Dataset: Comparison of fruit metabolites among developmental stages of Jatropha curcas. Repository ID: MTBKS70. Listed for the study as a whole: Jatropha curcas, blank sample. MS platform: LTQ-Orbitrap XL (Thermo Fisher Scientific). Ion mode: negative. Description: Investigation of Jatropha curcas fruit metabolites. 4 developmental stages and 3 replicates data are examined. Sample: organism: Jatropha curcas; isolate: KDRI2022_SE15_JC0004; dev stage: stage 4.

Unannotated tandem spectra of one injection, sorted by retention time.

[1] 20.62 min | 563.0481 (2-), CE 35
473.103 [47] | 476.041 [636] | 482.071 [688]
490.063 [125] | 495.019 [148] | 503.962 [999]
526.015 [70] | 548.983 [66] | 553.945 [130]
950.844 [177]

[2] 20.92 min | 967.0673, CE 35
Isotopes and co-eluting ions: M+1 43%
301.134 [694] | 302.012 [105] | 461.361 [143]
601.143 [92] | 632.865 [161] | 876.882 [139]
905.214 [174] | 933.502 [95] | 934.833 [999]
948.718 [892]

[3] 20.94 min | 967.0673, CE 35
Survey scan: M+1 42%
301.113 [273] | 462.832 [148] | 465.070 [37]
610.975 [38] | 635.171 [54] | 798.675 [41]
922.847 [86] | 933.732 [219] | 934.959 [999]
948.415 [232]

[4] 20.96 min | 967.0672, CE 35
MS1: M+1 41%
301.066 [257] | 443.364 [50] | 447.021 [88]
450.918 [54] | 633.109 [77] | 634.975 [67]
904.942 [64] | 934.355 [199] | 934.986 [999]
948.682 [162]

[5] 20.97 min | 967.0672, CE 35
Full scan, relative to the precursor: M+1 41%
301.072 [223] | 302.103 [101] | 633.191 [44]
635.246 [63] | 905.889 [39] | 923.780 [34]
932.991 [38] | 934.877 [999] | 935.976 [388]
949.761 [224]

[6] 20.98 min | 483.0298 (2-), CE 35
447.025 [999] | 451.086 [189] | 452.027 [17]
461.288 [11] | 464.978 [32] | 473.977 [18]

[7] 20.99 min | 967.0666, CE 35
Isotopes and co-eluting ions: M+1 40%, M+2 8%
301.162 [308] | 302.180 [97] | 303.163 [40]
447.082 [51] | 601.013 [31] | 633.261 [31]
904.913 [70] | 934.099 [308] | 934.919 [999]
948.720 [100]

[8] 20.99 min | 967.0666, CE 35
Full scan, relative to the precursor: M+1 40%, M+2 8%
301.028 [431] | 302.100 [113] | 614.846 [64]
633.136 [52] | 634.247 [53] | 934.192 [91]
934.881 [999] | 935.959 [345] | 948.381 [66]
949.626 [66]

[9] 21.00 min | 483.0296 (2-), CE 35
407.164 [10] | 437.150 [10] | 447.013 [999]
450.995 [263] | 451.979 [30] | 465.107 [27]
473.897 [29]

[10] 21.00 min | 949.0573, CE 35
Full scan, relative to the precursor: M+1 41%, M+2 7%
271.064 [25] | 299.085 [51] | 301.010 [21]
601.147 [48] | 868.873 [18] | 884.726 [38]
902.854 [63] | 912.752 [632] | 930.159 [48]
930.771 [999]

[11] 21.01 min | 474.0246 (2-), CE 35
438.039 [19] | 443.141 [50] | 443.755 [12]
451.192 [78] | 452.158 [106] | 455.955 [55]
460.006 [29] | 464.978 [999]

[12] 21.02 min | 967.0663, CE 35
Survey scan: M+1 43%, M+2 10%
301.107 [428] | 302.094 [131] | 614.368 [52]
632.964 [65] | 634.869 [65] | 904.492 [59]
905.160 [75] | 934.711 [999] | 935.319 [250]
948.768 [240]

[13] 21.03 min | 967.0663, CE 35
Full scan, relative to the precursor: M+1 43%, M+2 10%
301.086 [503] | 302.109 [93] | 303.113 [69]
570.946 [70] | 632.941 [109] | 634.120 [51]
887.904 [50] | 934.910 [999] | 935.872 [321]
949.034 [100]

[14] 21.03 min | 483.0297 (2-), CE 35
299.146 [12] | 439.094 [30] | 447.120 [999]
450.984 [450] | 452.013 [41] | 461.020 [22]
465.034 [101] | 474.076 [64]

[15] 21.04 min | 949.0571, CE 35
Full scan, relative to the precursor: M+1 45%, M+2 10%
299.079 [68] | 317.010 [20] | 594.858 [19]
868.759 [19] | 877.024 [25] | 884.752 [59]
894.828 [34] | 902.867 [81] | 912.827 [622]
930.767 [999]

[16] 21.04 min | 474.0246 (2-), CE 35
438.181 [16] | 443.041 [41] | 451.016 [70]
452.153 [101] | 456.001 [44] | 459.968 [25]
464.922 [999]

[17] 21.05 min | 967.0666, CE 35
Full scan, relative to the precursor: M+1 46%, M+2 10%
301.087 [564] | 302.011 [40] | 302.916 [47]
447.166 [44] | 615.124 [101] | 632.887 [44]
904.813 [66] | 933.862 [210] | 934.928 [999]
948.816 [155]

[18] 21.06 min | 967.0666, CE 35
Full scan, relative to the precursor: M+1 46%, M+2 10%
301.086 [603] | 302.168 [186] | 628.769 [79]
917.035 [65] | 922.591 [107] | 933.198 [64]
934.852 [999] | 935.833 [412] | 948.997 [195]
949.866 [158]

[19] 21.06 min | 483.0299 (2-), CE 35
196.862 [15] | 203.899 [16] | 300.173 [19]
439.158 [16] | 447.124 [999] | 451.053 [443]
452.049 [68] | 461.123 [13] | 465.006 [161]
473.815 [67]

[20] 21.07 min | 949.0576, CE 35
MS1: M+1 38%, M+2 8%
298.962 [69] | 601.196 [38] | 868.821 [31]
876.803 [25] | 884.690 [68] | 894.777 [50]
903.012 [110] | 912.825 [790] | 930.269 [191]
930.906 [999]

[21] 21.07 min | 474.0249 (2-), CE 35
438.080 [17] | 443.050 [30] | 451.200 [73]
452.101 [90] | 455.961 [62] | 459.934 [13]
464.973 [999]

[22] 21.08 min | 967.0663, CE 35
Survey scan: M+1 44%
301.108 [379] | 302.089 [53] | 444.227 [31]
603.092 [39] | 613.751 [31] | 628.940 [37]
916.855 [32] | 933.829 [161] | 934.853 [999]
948.687 [108]

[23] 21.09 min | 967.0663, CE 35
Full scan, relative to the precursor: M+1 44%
300.971 [392] | 302.064 [83] | 302.962 [41]
463.390 [36] | 633.017 [51] | 934.199 [89]
934.908 [999] | 935.832 [258] | 948.750 [69]
949.929 [56]

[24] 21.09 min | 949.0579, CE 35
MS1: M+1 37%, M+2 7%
299.164 [55] | 301.100 [34] | 317.018 [27]
601.005 [17] | 884.968 [52] | 894.864 [21]
902.812 [94] | 912.216 [55] | 912.893 [604]
930.802 [999]

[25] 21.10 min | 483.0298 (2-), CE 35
439.199 [73] | 447.097 [992] | 451.016 [999]
451.993 [100] | 460.860 [106] | 461.759 [41]
464.994 [634] | 469.419 [44] | 473.929 [219]
634.913 [37]

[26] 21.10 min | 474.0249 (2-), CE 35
438.089 [23] | 443.105 [33] | 451.012 [67]
452.050 [81] | 456.119 [37] | 460.210 [16]
464.912 [999] | 465.586 [11]

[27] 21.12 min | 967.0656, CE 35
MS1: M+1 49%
301.038 [232] | 302.131 [37] | 612.981 [35]
614.015 [22] | 614.952 [37] | 633.068 [35]
933.115 [34] | 934.035 [160] | 934.911 [999]
948.655 [49]

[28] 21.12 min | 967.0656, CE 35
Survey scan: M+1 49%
301.061 [204] | 302.018 [50] | 463.144 [33]
614.104 [19] | 614.971 [25] | 933.143 [28]
934.823 [999] | 935.938 [235] | 948.639 [38]
949.789 [38]

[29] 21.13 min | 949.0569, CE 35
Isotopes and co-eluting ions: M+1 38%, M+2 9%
271.056 [34] | 299.080 [66] | 300.956 [17]
316.897 [20] | 868.814 [24] | 884.593 [45]
894.634 [26] | 902.981 [71] | 912.792 [772]
930.742 [999]

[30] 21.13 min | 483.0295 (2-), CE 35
330.999 [58] | 439.146 [54] | 447.045 [999]
451.071 [769] | 452.142 [290] | 453.142 [57]
456.303 [36] | 460.986 [91] | 465.026 [316]
473.824 [291]

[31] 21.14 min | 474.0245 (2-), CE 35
438.085 [23] | 442.254 [13] | 443.183 [23]
451.011 [69] | 452.091 [104] | 456.067 [56]
460.076 [18] | 464.921 [999]

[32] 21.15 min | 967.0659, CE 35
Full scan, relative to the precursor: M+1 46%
301.070 [123] | 301.994 [56] | 303.134 [57]
445.181 [27] | 446.148 [27] | 613.108 [23]
615.175 [14] | 933.878 [221] | 934.838 [999]
948.553 [19]

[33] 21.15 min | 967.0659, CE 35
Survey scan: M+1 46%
301.093 [111] | 302.019 [48] | 445.099 [51]
446.076 [30] | 614.463 [46] | 905.636 [26]
934.778 [999] | 935.889 [238] | 948.783 [25]
949.875 [44]

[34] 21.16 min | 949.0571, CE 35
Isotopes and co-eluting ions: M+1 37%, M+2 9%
271.095 [11] | 299.037 [65] | 316.887 [11]
600.930 [26] | 876.948 [11] | 884.789 [30]
886.926 [12] | 902.887 [99] | 912.738 [633]
930.714 [999]

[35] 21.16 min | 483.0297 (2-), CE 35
297.192 [60] | 349.067 [46] | 439.279 [77]
447.121 [504] | 450.991 [999] | 452.074 [219]
461.051 [87] | 465.062 [377] | 469.361 [69]
474.138 [225]

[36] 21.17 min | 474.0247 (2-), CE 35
438.041 [27] | 443.144 [42] | 447.195 [10]
451.077 [63] | 452.021 [107] | 456.032 [73]
460.030 [16] | 465.005 [999]

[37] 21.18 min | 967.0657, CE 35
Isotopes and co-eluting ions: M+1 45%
300.869 [117] | 433.042 [28] | 463.178 [19]
613.073 [23] | 614.183 [21] | 916.888 [30]
933.327 [30] | 934.151 [105] | 934.989 [999]
948.807 [27]

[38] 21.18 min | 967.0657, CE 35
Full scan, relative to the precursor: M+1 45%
301.082 [133] | 302.081 [40] | 446.043 [24]
463.144 [32] | 615.029 [50] | 633.105 [50]
934.840 [999] | 935.966 [298] | 948.918 [54]
949.855 [32]

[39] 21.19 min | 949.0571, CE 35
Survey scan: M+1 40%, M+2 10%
271.042 [26] | 299.072 [79] | 301.039 [19]
317.124 [14] | 601.070 [29] | 884.678 [24]
894.797 [33] | 902.719 [87] | 912.738 [727]
930.832 [999]

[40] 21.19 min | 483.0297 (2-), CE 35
301.500 [46] | 331.042 [77] | 437.081 [125]
439.189 [205] | 447.164 [767] | 451.005 [999]
452.006 [313] | 456.084 [56] | 464.913 [571]
473.897 [154]

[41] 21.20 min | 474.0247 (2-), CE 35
438.144 [25] | 443.130 [36] | 450.989 [67]
452.006 [90] | 456.011 [74] | 460.133 [16]
464.956 [999]

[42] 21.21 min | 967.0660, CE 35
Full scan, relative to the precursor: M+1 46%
299.177 [45] | 301.120 [116] | 301.977 [77]
462.396 [40] | 632.937 [51] | 904.837 [82]
933.336 [44] | 934.185 [236] | 934.831 [999]
948.734 [159]

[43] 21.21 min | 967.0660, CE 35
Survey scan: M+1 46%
300.957 [58] | 301.979 [40] | 446.068 [57]
633.102 [60] | 886.858 [32] | 905.190 [53]
934.767 [999] | 935.896 [334] | 949.103 [138]
949.909 [34]

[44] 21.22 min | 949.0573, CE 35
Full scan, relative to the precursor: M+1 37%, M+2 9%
271.109 [14] | 299.015 [90] | 301.109 [18]
317.101 [16] | 884.635 [34] | 894.792 [25]
902.447 [14] | 903.050 [85] | 912.834 [578]
930.731 [999]

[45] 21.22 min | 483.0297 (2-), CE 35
219.164 [84] | 331.005 [104] | 438.942 [210]
447.164 [635] | 451.008 [999] | 452.023 [340]
457.466 [93] | 464.981 [981] | 469.232 [91]
473.964 [317]

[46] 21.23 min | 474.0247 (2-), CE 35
438.141 [27] | 443.148 [33] | 451.086 [64]
452.004 [92] | 456.030 [47] | 460.095 [25]
464.967 [999]

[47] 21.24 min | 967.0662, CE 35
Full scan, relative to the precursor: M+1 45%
301.110 [173] | 665.081 [47] | 878.940 [33]
904.980 [43] | 906.869 [49] | 916.847 [66]
932.748 [40] | 933.997 [149] | 934.920 [999]
948.546 [140]

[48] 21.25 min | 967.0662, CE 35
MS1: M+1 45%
301.114 [192] | 302.099 [87] | 446.971 [61]
887.029 [53] | 904.525 [62] | 905.771 [154]
934.831 [999] | 935.902 [342] | 948.933 [209]
949.816 [205]

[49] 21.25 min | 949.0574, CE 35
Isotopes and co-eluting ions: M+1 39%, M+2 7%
298.983 [71] | 301.177 [13] | 601.070 [17]
868.834 [20] | 884.768 [37] | 894.755 [41]
902.832 [87] | 912.176 [52] | 912.832 [584]
930.731 [999]

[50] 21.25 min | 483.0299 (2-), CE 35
287.138 [58] | 439.236 [126] | 447.138 [318]
451.053 [999] | 452.137 [184] | 460.960 [50]
465.084 [868] | 473.848 [275] | 632.812 [59]
634.808 [70]

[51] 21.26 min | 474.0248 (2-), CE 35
438.187 [16] | 443.025 [27] | 451.030 [77]
452.077 [95] | 456.073 [65] | 459.967 [13]
464.956 [999]

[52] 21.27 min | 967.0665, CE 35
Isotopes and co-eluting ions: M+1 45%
283.940 [104] | 301.110 [60] | 302.083 [62]
815.364 [73] | 861.131 [63] | 877.076 [68]
904.874 [149] | 933.838 [167] | 934.871 [999]
948.747 [170]

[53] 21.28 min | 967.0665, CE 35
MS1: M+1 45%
433.394 [94] | 509.347 [108] | 635.561 [94]
887.947 [128] | 905.630 [364] | 934.338 [265]
935.003 [999] | 936.012 [659] | 948.700 [385]
949.910 [186]

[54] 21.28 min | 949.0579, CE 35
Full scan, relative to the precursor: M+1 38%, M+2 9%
271.121 [18] | 299.109 [87] | 300.899 [12]
600.984 [26] | 884.914 [43] | 886.860 [25]
894.866 [30] | 902.847 [75] | 912.875 [729]
930.729 [999]

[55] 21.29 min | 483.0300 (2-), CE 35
309.349 [77] | 438.955 [219] | 447.178 [560]
450.988 [999] | 452.061 [360] | 455.878 [80]
461.063 [77] | 465.053 [762] | 469.029 [71]
473.771 [246]

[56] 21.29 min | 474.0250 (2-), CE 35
438.300 [11] | 443.093 [16] | 451.043 [61]
452.047 [80] | 456.148 [74] | 464.919 [999]

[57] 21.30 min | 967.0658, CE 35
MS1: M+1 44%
388.901 [55] | 464.716 [78] | 575.196 [98]
613.756 [143] | 618.885 [62] | 633.051 [92]
635.153 [62] | 869.299 [68] | 904.758 [139]
934.948 [999]

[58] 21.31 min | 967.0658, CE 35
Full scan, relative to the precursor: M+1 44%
600.134 [140] | 635.195 [124] | 646.107 [144]
738.072 [163] | 904.747 [170] | 905.822 [312]
923.948 [153] | 934.908 [999] | 935.924 [198]
948.903 [510]

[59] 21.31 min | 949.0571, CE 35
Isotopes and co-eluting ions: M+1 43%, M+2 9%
299.021 [83] | 316.926 [20] | 601.042 [20]
868.910 [17] | 884.891 [43] | 886.833 [12]
894.851 [31] | 902.898 [78] | 912.796 [821]
930.773 [999]

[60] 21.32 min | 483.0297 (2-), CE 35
330.998 [116] | 407.013 [69] | 439.327 [233]
447.020 [800] | 451.040 [999] | 452.053 [291]
464.992 [918] | 467.058 [92] | 473.603 [426]
474.689 [89]

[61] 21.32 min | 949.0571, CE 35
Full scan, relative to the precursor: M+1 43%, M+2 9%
298.997 [66] | 300.033 [34] | 885.691 [37]
895.951 [23] | 903.311 [39] | 903.960 [68]
913.076 [236] | 913.848 [581] | 930.829 [273]
931.784 [999]

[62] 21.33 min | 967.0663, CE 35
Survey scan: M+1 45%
284.296 [62] | 301.081 [339] | 302.239 [91]
602.981 [61] | 614.272 [77] | 904.598 [328]
920.238 [65] | 934.882 [999] | 936.479 [77]
948.438 [256]

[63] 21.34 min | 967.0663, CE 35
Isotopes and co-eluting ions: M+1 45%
445.074 [175] | 474.877 [151] | 579.722 [150]
613.045 [185] | 895.787 [153] | 923.212 [228]
935.073 [830] | 935.980 [249] | 948.675 [350]
949.673 [999]

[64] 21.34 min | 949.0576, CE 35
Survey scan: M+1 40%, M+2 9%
298.981 [86] | 301.093 [14] | 317.021 [14]
601.074 [18] | 884.818 [32] | 894.930 [27]
902.805 [65] | 912.238 [25] | 912.885 [602]
930.723 [999]

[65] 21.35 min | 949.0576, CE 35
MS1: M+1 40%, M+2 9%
299.122 [74] | 300.153 [23] | 886.008 [50]
895.835 [28] | 902.820 [26] | 903.912 [83]
913.041 [233] | 913.874 [727] | 930.940 [376]
931.851 [999]

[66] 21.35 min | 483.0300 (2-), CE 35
423.309 [79] | 435.831 [79] | 438.999 [73]
443.079 [91] | 447.071 [271] | 451.098 [999]
452.072 [149] | 456.063 [108] | 464.962 [843]
474.085 [764]

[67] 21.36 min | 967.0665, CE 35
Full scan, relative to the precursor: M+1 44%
708.813 [83] | 795.915 [118] | 849.057 [102]
882.058 [91] | 894.906 [95] | 922.886 [106]
934.867 [999] | 939.052 [149] | 948.833 [592]
951.021 [225]

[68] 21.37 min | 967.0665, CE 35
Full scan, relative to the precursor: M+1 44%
301.002 [334] | 611.289 [159] | 878.162 [146]
887.265 [175] | 920.508 [191] | 934.974 [999]
935.972 [930] | 937.334 [260] | 948.904 [570]
949.731 [894]

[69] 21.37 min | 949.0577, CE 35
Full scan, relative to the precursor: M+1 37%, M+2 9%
271.034 [20] | 299.030 [88] | 301.022 [19]
317.052 [24] | 600.990 [37] | 884.876 [25]
894.842 [27] | 902.976 [79] | 912.837 [750]
930.738 [999]

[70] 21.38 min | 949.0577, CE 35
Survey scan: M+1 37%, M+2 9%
298.983 [78] | 300.044 [28] | 601.037 [23]
602.104 [23] | 886.085 [30] | 903.937 [67]
912.919 [142] | 913.796 [701] | 930.923 [278]
931.775 [999]

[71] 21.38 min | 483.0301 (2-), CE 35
321.177 [149] | 439.096 [133] | 443.029 [157]
447.116 [561] | 451.143 [999] | 452.123 [775]
463.052 [186] | 464.968 [468] | 473.716 [342]
668.175 [138]

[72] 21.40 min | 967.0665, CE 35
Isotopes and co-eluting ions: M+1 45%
305.329 [100] | 528.265 [125] | 570.097 [161]
643.755 [177] | 765.051 [298] | 832.012 [100]
905.164 [109] | 919.412 [101] | 934.953 [999]
948.841 [381]

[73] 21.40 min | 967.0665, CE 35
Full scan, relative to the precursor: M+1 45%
300.996 [256] | 596.113 [90] | 643.076 [170]
814.894 [90] | 905.768 [196] | 935.022 [999]
936.008 [129] | 949.618 [719] | 950.317 [219]
953.081 [96]

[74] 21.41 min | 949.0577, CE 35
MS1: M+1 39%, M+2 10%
299.065 [91] | 317.006 [14] | 595.004 [15]
601.065 [20] | 884.978 [36] | 887.227 [16]
894.778 [21] | 902.931 [76] | 912.792 [703]
930.772 [999]

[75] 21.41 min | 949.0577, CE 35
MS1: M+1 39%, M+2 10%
299.033 [66] | 300.044 [34] | 317.031 [18]
602.009 [20] | 885.964 [25] | 904.034 [69]
913.237 [275] | 913.898 [581] | 930.827 [227]
931.759 [999]

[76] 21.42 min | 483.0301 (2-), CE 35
294.300 [50] | 439.161 [137] | 443.360 [81]
447.337 [79] | 451.113 [999] | 452.018 [196]
465.130 [90] | 474.007 [74] | 613.110 [59]
721.982 [48]

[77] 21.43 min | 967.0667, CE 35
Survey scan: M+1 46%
301.075 [302] | 614.996 [605] | 727.016 [190]
876.063 [165] | 876.717 [162] | 887.005 [149]
890.790 [364] | 904.788 [373] | 934.906 [999]
948.985 [310]

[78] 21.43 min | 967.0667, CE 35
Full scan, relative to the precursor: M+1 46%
301.115 [169] | 355.045 [138] | 602.592 [114]
641.029 [203] | 797.804 [128] | 800.697 [129]
846.032 [113] | 905.846 [385] | 934.899 [999]
949.260 [706]

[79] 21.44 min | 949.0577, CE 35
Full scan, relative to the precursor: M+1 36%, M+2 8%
271.069 [21] | 299.100 [106] | 317.154 [22]
601.118 [35] | 884.820 [29] | 886.912 [20]
894.679 [26] | 902.994 [60] | 912.842 [788]
930.770 [999]

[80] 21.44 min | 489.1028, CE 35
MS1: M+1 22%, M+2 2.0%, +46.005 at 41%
163.088 [126] | 169.033 [486] | 173.154 [94]
193.174 [30] | 289.032 [28] | 319.096 [109]
325.045 [999] | 337.020 [256] | 343.106 [694]
470.997 [23]

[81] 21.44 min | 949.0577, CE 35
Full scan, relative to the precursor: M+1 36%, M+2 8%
299.060 [100] | 300.128 [34] | 895.823 [39]
902.952 [31] | 903.882 [65] | 912.993 [233]
913.826 [743] | 930.265 [25] | 931.049 [359]
931.818 [999]

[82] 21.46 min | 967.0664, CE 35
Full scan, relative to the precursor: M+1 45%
333.200 [186] | 439.877 [170] | 530.163 [233]
595.254 [227] | 689.496 [260] | 860.544 [298]
876.696 [485] | 887.147 [129] | 935.174 [999]
948.520 [383]

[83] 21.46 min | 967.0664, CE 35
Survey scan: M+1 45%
629.162 [267] | 690.417 [399] | 817.985 [484]
877.855 [293] | 879.907 [290] | 888.172 [253]
906.057 [591] | 934.941 [999] | 935.981 [939]
949.767 [432]

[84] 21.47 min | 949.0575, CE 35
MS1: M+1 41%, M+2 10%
271.117 [20] | 299.014 [98] | 594.956 [15]
600.936 [38] | 884.776 [24] | 894.795 [12]
902.864 [89] | 912.102 [58] | 912.851 [731]
930.716 [999]

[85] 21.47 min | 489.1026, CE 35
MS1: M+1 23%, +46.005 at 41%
163.045 [116] | 169.072 [495] | 173.059 [90]
193.067 [28] | 289.081 [30] | 307.134 [31]
319.169 [113] | 325.092 [999] | 336.998 [275]
343.137 [691]

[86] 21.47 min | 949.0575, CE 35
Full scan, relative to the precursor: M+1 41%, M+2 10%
299.007 [89] | 300.072 [26] | 600.925 [21]
885.936 [41] | 895.938 [21] | 904.000 [70]
912.940 [221] | 913.945 [693] | 930.860 [293]
931.894 [999]

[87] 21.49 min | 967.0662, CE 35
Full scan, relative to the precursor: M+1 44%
273.056 [153] | 300.847 [215] | 431.153 [289]
447.168 [184] | 465.398 [222] | 576.986 [169]
787.472 [246] | 876.438 [274] | 904.831 [999]
934.868 [596]

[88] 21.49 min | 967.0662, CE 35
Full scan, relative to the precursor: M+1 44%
450.870 [216] | 775.381 [159] | 834.016 [167]
905.274 [359] | 905.992 [151] | 934.807 [477]
935.715 [233] | 936.738 [277] | 948.576 [244]
949.822 [999]

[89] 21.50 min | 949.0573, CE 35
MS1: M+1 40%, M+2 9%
271.068 [16] | 299.127 [70] | 316.934 [18]
601.010 [26] | 868.907 [21] | 884.976 [23]
886.853 [17] | 902.871 [70] | 912.798 [720]
930.736 [999]

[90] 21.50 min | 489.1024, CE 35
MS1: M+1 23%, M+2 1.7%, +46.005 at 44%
155.103 [22] | 163.124 [130] | 168.993 [482]
173.012 [94] | 193.028 [43] | 307.092 [27]
319.129 [118] | 325.076 [999] | 337.080 [304]
343.041 [679]

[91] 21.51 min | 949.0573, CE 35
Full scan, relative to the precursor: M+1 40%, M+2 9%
299.089 [80] | 300.091 [23] | 885.941 [23]
895.899 [26] | 902.885 [22] | 903.865 [68]
912.753 [162] | 913.797 [820] | 930.947 [356]
931.836 [999]

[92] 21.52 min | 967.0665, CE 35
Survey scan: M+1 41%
301.041 [174] | 491.101 [102] | 605.079 [110]
708.207 [145] | 903.088 [416] | 906.092 [290]
934.362 [119] | 934.981 [999] | 938.575 [226]
949.305 [710]

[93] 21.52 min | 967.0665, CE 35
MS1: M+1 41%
619.312 [204] | 641.266 [245] | 799.505 [443]
887.012 [236] | 901.977 [204] | 905.621 [390]
915.154 [299] | 935.289 [636] | 948.926 [703]
949.955 [999]

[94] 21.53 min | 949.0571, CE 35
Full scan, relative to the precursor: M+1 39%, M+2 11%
298.965 [103] | 601.128 [41] | 868.790 [16]
876.977 [17] | 884.927 [43] | 894.586 [27]
902.781 [83] | 912.823 [737] | 930.166 [75]
930.839 [999]

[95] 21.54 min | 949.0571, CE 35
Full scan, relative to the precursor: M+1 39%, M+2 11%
271.110 [20] | 299.023 [70] | 300.045 [35]
885.880 [35] | 902.795 [32] | 904.027 [73]
912.840 [245] | 913.894 [720] | 930.769 [440]
931.797 [999]

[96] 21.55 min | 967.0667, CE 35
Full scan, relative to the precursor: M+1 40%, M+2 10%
589.617 [103] | 633.258 [117] | 663.076 [90]
727.665 [104] | 782.883 [154] | 904.857 [249]
934.552 [232] | 939.142 [92] | 948.538 [999]
949.169 [178]

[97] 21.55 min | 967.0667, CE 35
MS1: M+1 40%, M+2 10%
567.011 [179] | 668.408 [208] | 805.041 [185]
876.809 [248] | 906.006 [999] | 923.162 [248]
931.924 [199] | 934.892 [175] | 935.641 [347]
949.901 [420]

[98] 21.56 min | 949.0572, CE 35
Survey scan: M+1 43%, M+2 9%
299.033 [93] | 317.040 [23] | 600.989 [40]
868.772 [26] | 884.977 [43] | 902.768 [62]
912.227 [77] | 912.888 [790] | 930.179 [96]
930.794 [999]

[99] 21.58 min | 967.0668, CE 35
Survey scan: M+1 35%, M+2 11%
301.351 [68] | 302.251 [59] | 457.055 [68]
646.685 [132] | 734.716 [61] | 805.671 [56]
886.915 [146] | 904.755 [77] | 934.901 [156]
948.772 [999]

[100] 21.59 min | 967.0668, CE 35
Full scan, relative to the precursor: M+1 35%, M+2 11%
317.994 [202] | 563.820 [252] | 638.928 [178]
702.129 [282] | 781.991 [336] | 805.019 [250]
820.776 [281] | 905.009 [190] | 935.989 [428]
949.681 [999]
